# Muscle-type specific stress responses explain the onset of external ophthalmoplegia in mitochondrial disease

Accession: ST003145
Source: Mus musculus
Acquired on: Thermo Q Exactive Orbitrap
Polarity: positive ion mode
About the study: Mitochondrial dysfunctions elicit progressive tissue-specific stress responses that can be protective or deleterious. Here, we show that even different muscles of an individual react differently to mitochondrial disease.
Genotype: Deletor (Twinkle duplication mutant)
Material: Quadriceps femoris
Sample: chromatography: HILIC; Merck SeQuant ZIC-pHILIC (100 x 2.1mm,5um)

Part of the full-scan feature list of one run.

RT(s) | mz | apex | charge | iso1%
190 | 83.060 | 6.1e6 | - | -
190 | 74.097 | 4.4e6 | - | -
190 | 114.066 | 3.1e6 | 1 | 4
197 | 123.055 | 2.1e8 | 1 | 6
197 | 64.016 | 8.4e6 | - | -
197 | 83.061 | 6.5e6 | - | -
198 | 62.982 | 7.4e6 | - | -
208 | 74.097 | 3.5e6 | - | -
209 | 69.045 | 4.0e6 | - | -
210 | 148.097 | 2.8e6 | - | -
215 | 83.060 | 4.7e6 | - | -
215 | 272.186 | 3.8e6 | 1 | 18
217 | 69.045 | 5.9e6 | - | -
218 | 246.207 | 1.7e7 | 1 | 18
218 | 64.016 | 1.0e7 | - | -
218 | 302.196 | 7.2e6 | 1 | 15
219 | 62.982 | 9.1e6 | - | -
219 | 83.060 | 7.8e6 | - | -
219 | 82.053 | 3.8e6 | - | -
221 | 162.058 | 4.0e6 | - | -
222 | 202.180 | 1.6e9 | 1 | 12
222 | 123.055 | 6.4e8 | 1 | 7
222 | 69.045 | 6.1e7 | - | -
222 | 130.086 | 1.7e7 | 1 | 9
222 | 266.152 | 9.5e6 | 1 | 13
222 | 260.186 | 8.0e6 | 1 | 11
222 | 298.097 | 6.6e6 | - | -
222 | 270.155 | 6.1e6 | - | -
222 | 314.181 | 5.5e6 | - | -
222 | 203.178 | 4.3e6 | - | -
222 | 124.053 | 4.2e6 | - | -
222 | 102.091 | 4.1e6 | - | -
222 | 275.110 | 3.3e6 | - | -
222 | 229.155 | 3.2e6 | - | -
222 | 186.149 | 2.9e6 | - | -
223 | 148.097 | 2.3e7 | 1 | 5
224 | 231.084 | 4.1e6 | - | -
225 | 69.045 | 3.5e8 | 1 | 3
225 | 209.102 | 3.5e6 | 1 | 10
226 | 69.045 | 2.7e8 | 1 | 4
226 | 62.982 | 1.1e7 | - | -
226 | 83.060 | 5.8e6 | - | -
226 | 139.050 | 4.1e6 | - | -
227 | 246.170 | 9.6e6 | 1 | 13
227 | 250.094 | 4.8e6 | 1 | 10
229 | 128.954 | 3.9e7 | - | -
229 | 118.086 | 3.9e6 | 1 | 7
231 | 134.081 | 8.3e6 | 1 | 6
236 | 128.954 | 3.7e7 | - | -
237 | 62.982 | 1.1e7 | - | -
237 | 64.016 | 7.5e6 | - | -
237 | 83.060 | 5.3e6 | - | -
242 | 168.946 | 1.1e7 | - | -
242 | 234.918 | 6.2e6 | - | -
242 | 274.910 | 3.7e6 | - | -
243 | 251.160 | 6.1e6 | 1 | 13
244 | 150.113 | 7.9e6 | - | -
246 | 62.982 | 8.8e6 | - | -
246 | 83.060 | 4.2e6 | - | -
249 | 232.155 | 7.6e7 | 1 | 11
249 | 240.102 | 3.8e6 | 1 | 19
254 | 150.113 | 1.2e7 | 1 | 6
257 | 64.016 | 7.3e6 | - | -
258 | 242.100 | 1.9e7 | 1 | 10
258 | 83.060 | 5.0e6 | - | -
258 | 202.108 | 4.3e6 | 1 | 10
258 | 264.082 | 2.9e6 | 1 | 11
259 | 220.118 | 7.2e7 | 1 | 10
259 | 138.128 | 8.9e6 | 1 | 8
260 | 62.982 | 1.3e7 | - | -
260 | 74.097 | 4.9e6 | 1 | 4
260 | 118.086 | 3.6e6 | - | -
260 | 114.066 | 2.8e6 | - | -
260 | 104.071 | 2.8e6 | 1 | 4
264 | 144.139 | 1.8e7 | - | -
264 | 212.095 | 9.3e6 | 1 | 7
264 | 276.181 | 3.9e6 | 1 | 12
264 | 171.113 | 3.5e6 | - | -
273 | 258.170 | 5.2e6 | 1 | 14
274 | 268.104 | 7.0e7 | 1 | 11
278 | 215.139 | 3.3e6 | 1 | 11
279 | 74.097 | 2.9e6 | - | -
283 | 171.077 | 7.4e6 | 1 | 6
287 | 136.062 | 4.4e7 | - | -
291 | 230.248 | 8.7e6 | 1 | 15
291 | 62.982 | 7.0e6 | - | -
293 | 136.062 | 9.6e7 | 1 | 0
294 | 114.066 | 1.5e7 | - | -
294 | 62.982 | 8.9e6 | - | -
294 | 64.016 | 6.8e6 | - | -
294 | 83.060 | 5.6e6 | - | -
294 | 137.065 | 5.1e6 | 1 | 2
294 | 118.086 | 2.8e6 | - | -
301 | 218.139 | 3.3e7 | 1 | 11
301 | 241.155 | 5.1e6 | - | -
305 | 62.982 | 7.7e6 | - | -
305 | 64.016 | 6.0e6 | - | -
305 | 83.060 | 5.8e6 | - | -
306 | 114.066 | 4.3e8 | 1 | 4
307 | 74.097 | 3.4e6 | - | -
308 | 227.125 | 8.2e7 | 1 | 9
308 | 136.048 | 2.1e7 | 1 | 4
308 | 158.030 | 1.0e7 | 1 | 5
308 | 115.063 | 4.9e6 | 1 | 6
309 | 114.062 | 3.4e6 | - | -
311 | 114.063 | 3.4e6 | - | -
312 | 229.155 | 3.2e8 | 1 | 12
312 | 115.070 | 1.7e7 | - | -
313 | 114.071 | 3.3e6 | 1 | 10
314 | 158.118 | 6.2e6 | 1 | 11
316 | 62.982 | 6.6e6 | - | -
318 | 128.954 | 1.7e7 | - | -
326 | 166.086 | 1.6e8 | 1 | 10
326 | 250.043 | 4.0e6 | 1 | 10
327 | 120.081 | 2.4e7 | 1 | 9
327 | 212.095 | 1.2e7 | 1 | 8
327 | 242.114 | 8.1e6 | 1 | 9
327 | 210.050 | 7.7e6 | 1 | 10
329 | 104.071 | 3.4e6 | 1 | 5
330 | 202.217 | 1.0e7 | 1 | 12
330 | 64.016 | 7.5e6 | - | -
330 | 83.060 | 6.7e6 | - | -
330 | 123.055 | 3.7e6 | - | -
330 | 82.053 | 3.1e6 | - | -
332 | 234.077 | 3.0e6 | 1 | 8
333 | 281.140 | 3.0e6 | - | -
337 | 159.063 | 1.0e7 | 1 | 6
337 | 114.066 | 6.2e6 | - | -
337 | 303.122 | 6.2e6 | 1 | 11
337 | 119.070 | 4.8e6 | 1 | 5
337 | 289.041 | 4.8e6 | - | -
337 | 104.071 | 3.1e6 | - | -
339 | 137.081 | 2.3e7 | 1 | 5
339 | 118.086 | 3.1e6 | - | -
339 | 154.108 | 3.0e6 | 1 | 4
340 | 64.016 | 7.1e6 | - | -
342 | 137.081 | 1.6e7 | - | -
342 | 83.060 | 4.8e6 | - | -
343 | 128.954 | 1.2e7 | - | -
343 | 64.016 | 5.5e6 | - | -
343 | 114.066 | 4.2e6 | - | -
344 | 62.982 | 5.8e6 | - | -
344 | 74.097 | 2.9e6 | - | -
351 | 137.046 | 2.6e8 | - | -
351 | 144.102 | 1.1e7 | - | -
351 | 138.043 | 3.8e6 | - | -
356 | 262.165 | 1.5e7 | 1 | 13
356 | 83.060 | 4.9e6 | - | -
356 | 137.053 | 4.1e6 | - | -
360 | 137.046 | 6.5e8 | 1 | 5
360 | 295.067 | 1.5e7 | 1 | 11
360 | 273.084 | 1.1e7 | 1 | 11
360 | 138.043 | 9.6e6 | 1 | 7
361 | 159.028 | 6.3e7 | 1 | 6
361 | 144.102 | 3.1e7 | 1 | 8
362 | 181.010 | 1.3e7 | 1 | 6
362 | 137.041 | 4.6e6 | - | -
363 | 137.042 | 4.0e6 | - | -
363 | 187.108 | 3.9e6 | 1 | 9
364 | 61.040 | 4.2e7 | - | -
364 | 175.002 | 6.1e6 | 1 | 5
364 | 202.992 | 3.9e6 | 1 | 8
364 | 74.097 | 3.7e6 | - | -
364 | 76.076 | 3.5e6 | - | -
365 | 61.040 | 3.0e7 | - | -
368 | 132.102 | 2.8e7 | - | -
369 | 62.982 | 3.9e6 | - | -
372 | 61.040 | 1.5e8 | 1 | 0
372 | 83.060 | 4.2e6 | - | -
373 | 121.072 | 1.6e7 | - | -
376 | 61.041 | 3.7e6 | 1 | 4
377 | 132.102 | 1.1e8 | 1 | 6
377 | 102.066 | 4.2e6 | - | -
378 | 61.040 | 1.6e8 | 1 | 1
378 | 86.097 | 1.6e7 | 1 | 5
378 | 359.104 | 5.9e6 | 1 | 13
379 | 83.060 | 5.0e6 | - | -
384 | 205.120 | 3.6e6 | - | -
387 | 204.136 | 5.8e6 | - | -
387 | 204.107 | 5.7e6 | - | -
387 | 204.047 | 3.9e6 | - | -
387 | 204.142 | 3.5e6 | - | -
392 | 204.123 | 2.1e9 | 1 | 10
392 | 85.028 | 9.5e6 | 1 | 8
392 | 58.065 | 7.0e6 | - | -
392 | 59.073 | 3.4e6 | - | -
393 | 205.121 | 7.5e6 | - | -
394 | 204.113 | 1.6e7 | - | -
394 | 204.110 | 7.2e6 | - | -
394 | 226.105 | 4.3e6 | - | -
394 | 204.200 | 4.3e6 | 1 | 11
396 | 85.028 | 8.8e6 | - | -
397 | 204.139 | 4.2e6 | - | -
397 | 62.982 | 3.2e6 | - | -
400 | 58.065 | 4.9e6 | - | -
400 | 205.121 | 4.7e6 | - | -
401 | 86.096 | 2.7e6 | - | -
407 | 127.073 | 1.6e7 | 1 | 4
407 | 137.046 | 5.2e6 | - | -
409 | 130.086 | 6.2e6 | 1 | 8
